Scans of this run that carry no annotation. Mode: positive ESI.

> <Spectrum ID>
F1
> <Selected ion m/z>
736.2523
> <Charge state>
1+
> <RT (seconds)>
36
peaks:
	176.0568 = 70
	194.0673 = 65
	266.0884 = 6
	302.0884 = 6
	320.0991 = 100
	321.1026 = 8
	338.1096 = 23
	444.1362 = 9
END

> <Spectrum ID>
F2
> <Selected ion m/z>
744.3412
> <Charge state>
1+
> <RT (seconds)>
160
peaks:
	127.0503 = 4
	183.1494 = 50
	185.0923 = 4
	211.1443 = 71
	212.1474 = 5
	213.0875 = 9
	240.1346 = 6
	241.1185 = 4
	247.1291 = 12
	258.1451 = 8
	268.1293 = 5
	286.1404 = 5
	298.1765 = 4
	326.1710 = 21
	344.1819 = 100
	345.1848 = 8
	355.1617 = 10
	373.1721 = 4
	383.1560 = 7
	401.1674 = 22
	459.2092 = 18
	460.2113 = 4
	469.2280 = 6
	498.2196 = 12
	593.2917 = 4
	611.3032 = 12
END

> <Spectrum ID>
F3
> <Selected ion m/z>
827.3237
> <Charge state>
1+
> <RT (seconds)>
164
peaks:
	120.0808 = 15
	205.0642 = 34
	262.0857 = 14
	281.1133 = 23
	297.1559 = 14
	313.1140 = 23
	318.1482 = 9
	325.0777 = 10
	330.1486 = 11
	342.1049 = 15
	352.1246 = 10
	370.1359 = 35
	372.1878 = 12
	377.1127 = 56
	382.1721 = 10
	392.1565 = 11
	400.1826 = 11
	410.1671 = 9
	416.1239 = 24
	434.1343 = 44
	437.2141 = 21
	438.1980 = 17
	445.1753 = 27
	455.2246 = 27
	465.2095 = 49
	483.2202 = 100
	484.2219 = 11
	501.2129 = 51
	502.1928 = 15
	519.2232 = 84
	520.2274 = 11
	529.2070 = 28
	547.2178 = 29
	612.2775 = 13
	630.2883 = 31
	666.2921 = 12
END

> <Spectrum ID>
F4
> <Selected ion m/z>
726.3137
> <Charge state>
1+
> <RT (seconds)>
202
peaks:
	180.1019 = 27
	205.0643 = 53
	262.0856 = 17
	273.1268 = 15
	297.1555 = 11
	313.1143 = 26
	315.1662 = 8
	318.1479 = 9
	325.0771 = 17
	330.1483 = 15
	342.1047 = 10
	352.1248 = 14
	354.1769 = 9
	370.1360 = 44
	372.1873 = 8
	377.1127 = 58
	382.1723 = 13
	392.1567 = 14
	400.1826 = 10
	410.1672 = 10
	416.1236 = 25
	420.1871 = 10
	434.1339 = 60
	437.2149 = 30
	438.1975 = 10
	445.1755 = 37
	455.2252 = 35
	465.2098 = 52
	483.2202 = 100
	484.2230 = 11
	501.2131 = 65
	502.1941 = 21
	519.2229 = 94
	520.2238 = 9
	529.2065 = 30
	547.2191 = 25
END

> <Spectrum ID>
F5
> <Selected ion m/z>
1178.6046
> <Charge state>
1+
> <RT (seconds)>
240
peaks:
	186.0874 = 20
	242.1501 = 12
	257.1245 = 26
	258.1082 = 10
	299.1718 = 20
	325.1875 = 12
	328.1622 = 37
	366.1300 = 18
	370.2091 = 14
	373.2443 = 12
	396.2245 = 17
	419.1568 = 26
	424.2190 = 14
	441.2454 = 14
	443.1882 = 24
	463.1823 = 13
	490.1939 = 35
	508.2038 = 15
	511.2515 = 11
	539.2452 = 14
	587.2092 = 19
	604.2365 = 22
	605.2227 = 28
	622.2470 = 11
	648.2629 = 11
	658.2469 = 24
	675.2738 = 100
	676.2570 = 57
	693.2839 = 82
	694.2856 = 11
	718.3035 = 13
	761.3463 = 16
	771.3325 = 11
	788.3572 = 24
	789.3420 = 26
	806.3659 = 27
END

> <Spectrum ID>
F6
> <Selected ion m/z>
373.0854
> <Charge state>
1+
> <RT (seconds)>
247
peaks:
	116.0707 = 100
	198.0661 = 4
	230.0271 = 92
	231.0305 = 5
	327.1452 = 7
	355.1401 = 64
	356.1432 = 5
	373.0854 = 32
END

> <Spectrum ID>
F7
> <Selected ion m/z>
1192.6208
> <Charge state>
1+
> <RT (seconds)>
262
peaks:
	186.0875 = 21
	257.1242 = 25
	258.1084 = 11
	299.1719 = 29
	325.1875 = 13
	327.1302 = 11
	328.1617 = 39
	366.1292 = 25
	392.1453 = 9
	396.2253 = 20
	419.1563 = 25
	424.2184 = 14
	426.1620 = 10
	437.1665 = 15
	441.2454 = 12
	443.1888 = 40
	490.1936 = 29
	508.2038 = 14
	511.2499 = 10
	539.2452 = 10
	556.2712 = 10
	561.2297 = 15
	587.2087 = 17
	604.2339 = 16
	605.2205 = 38
	648.2639 = 12
	658.2476 = 25
	675.2738 = 100
	676.2579 = 58
	693.2849 = 86
	718.3035 = 10
	761.3450 = 25
	771.3306 = 10
	788.3518 = 13
	789.3416 = 17
	806.3676 = 22
END

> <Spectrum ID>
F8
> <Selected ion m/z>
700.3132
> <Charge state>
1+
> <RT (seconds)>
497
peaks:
	659.2878 = 100
	660.2910 = 23
	700.3143 = 19
END

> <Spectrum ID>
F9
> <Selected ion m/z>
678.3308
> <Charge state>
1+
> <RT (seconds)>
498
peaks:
	393.0862 = 4
	469.1171 = 3
	525.1801 = 37
	526.1831 = 6
	581.2430 = 100
	582.2465 = 19
	637.3055 = 19
	638.3088 = 5
END

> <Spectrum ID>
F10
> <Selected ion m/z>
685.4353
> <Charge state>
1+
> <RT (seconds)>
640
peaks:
	120.9663 = 7
	123.0415 = 11
	164.0082 = 24
	181.0835 = 5
	197.0785 = 4
	223.0939 = 5
	267.1211 = 4
	279.1196 = 4
	287.0651 = 4
	325.1614 = 4
	403.2351 = 4
	412.3059 = 3
	523.4710 = 11
	545.4522 = 14
	565.3090 = 4
	568.4447 = 4
	685.4362 = 100
END

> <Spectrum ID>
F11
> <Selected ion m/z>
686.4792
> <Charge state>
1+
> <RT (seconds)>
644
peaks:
	120.9661 = 46
	145.9977 = 4
	164.0084 = 100
	226.9518 = 4
	401.2066 = 5
	523.4722 = 58
	524.4756 = 12
	545.4540 = 66
	546.4576 = 14
	643.4312 = 19
	644.4352 = 4
	686.4777 = 4
END

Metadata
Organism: Streptomyces sp.
Mass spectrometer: Q Exactive
Preparation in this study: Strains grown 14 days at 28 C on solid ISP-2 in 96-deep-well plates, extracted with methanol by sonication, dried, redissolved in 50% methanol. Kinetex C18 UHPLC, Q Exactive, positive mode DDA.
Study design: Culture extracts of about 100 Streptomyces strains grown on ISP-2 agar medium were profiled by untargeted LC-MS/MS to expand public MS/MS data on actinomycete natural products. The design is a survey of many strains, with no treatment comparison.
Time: 14 days
Medium: ISP-2 agar
Extract: methanol
Material: culture extract
Method: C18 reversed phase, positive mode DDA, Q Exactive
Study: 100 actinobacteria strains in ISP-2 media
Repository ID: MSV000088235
